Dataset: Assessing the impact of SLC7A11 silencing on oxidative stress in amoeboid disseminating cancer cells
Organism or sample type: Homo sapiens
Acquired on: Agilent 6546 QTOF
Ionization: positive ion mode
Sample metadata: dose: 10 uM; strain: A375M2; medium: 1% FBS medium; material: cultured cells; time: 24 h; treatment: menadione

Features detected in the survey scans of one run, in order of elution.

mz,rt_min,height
930.703,10.89,7.1e3
341.098,10.89,6.5e3
930.776,10.89,6.4e3
165.062,10.89,6.4e3
992.601,10.89,6.1e3
1085.479,10.89,6.0e3
515.019,10.89,5.6e3
557.250,10.91,3.6e4
857.354,10.91,3.6e4
471.056,10.91,3.4e4
295.094,10.91,3.2e4
112.111,10.91,2.4e4
183.147,10.91,2.2e4
113.070,10.91,2.2e4
551.233,10.91,2.1e4
229.152,10.91,2.0e4
701.486,10.91,1.8e4
169.132,10.91,1.7e4
125.069,10.91,1.7e4
300.334,10.91,1.4e4
851.340,10.91,1.3e4
574.279,10.91,1.2e4
183.110,10.91,1.1e4
317.084,10.91,1.1e4
573.215,10.91,1.0e4
1129.456,10.91,1.0e4
325.121,10.91,8.6e3
138.090,10.91,8.5e3
727.195,10.91,8.1e3
1107.473,10.91,7.8e3
829.353,10.91,7.3e3
158.116,10.91,7.0e3
295.105,10.91,6.8e3
1002.132,10.91,6.1e3
1085.732,10.91,6.0e3
416.223,10.92,1.3e4
141.064,10.92,6.3e3
212.035,10.94,6.4e3
370.095,10.96,1.4e4
113.004,10.96,6.2e3
930.910,10.96,5.7e3
560.264,10.97,8.6e3
540.039,10.97,7.4e3
1011.975,10.97,6.5e3
326.130,10.99,2.3e4
255.131,10.99,1.3e4
1012.052,10.99,6.1e3
304.208,11.01,3.0e4
452.221,11.01,2.4e4
216.121,11.01,1.9e4
857.455,11.04,1.6e4
879.438,11.04,9.6e3
429.232,11.04,6.2e3
214.926,11.06,9.1e3
386.134,11.07,6.3e3
533.301,11.09,1.5e4
273.164,11.12,3.1e4
304.151,11.16,9.3e3
304.208,11.19,2.6e4
169.095,11.19,6.9e3
123.115,11.19,6.6e3
355.059,11.19,6.2e3
297.084,11.21,2.1e4
275.103,11.21,1.2e4
444.254,11.21,6.4e3
120.079,11.22,7.9e3
109.942,11.24,6.2e3
174.056,11.27,8.4e3
309.123,11.29,3.6e4
386.128,11.29,1.1e4
331.105,11.29,6.5e3
360.197,11.31,1.2e4
382.179,11.31,9.3e3
295.148,11.31,6.3e3
321.127,11.32,1.6e4
199.069,11.32,1.1e4
302.096,11.32,1.1e4
160.041,11.32,7.0e3
375.095,11.32,5.9e3
143.071,11.34,3.6e4
115.053,11.34,3.2e4
117.056,11.34,2.6e4
170.058,11.34,2.2e4
374.104,11.34,2.2e4
142.063,11.34,1.7e4
544.049,11.34,1.5e4
566.031,11.34,1.0e4
368.089,11.34,8.6e3
343.096,11.34,5.8e3
196.915,11.36,1.0e4
118.926,11.36,6.5e3
242.914,11.36,6.3e3
136.929,11.36,6.3e3
298.867,11.37,1.5e4
566.840,11.37,9.6e3
282.890,11.37,9.1e3
450.806,11.37,8.4e3
488.243,11.37,7.7e3
326.865,11.37,6.8e3
252.862,11.37,6.4e3
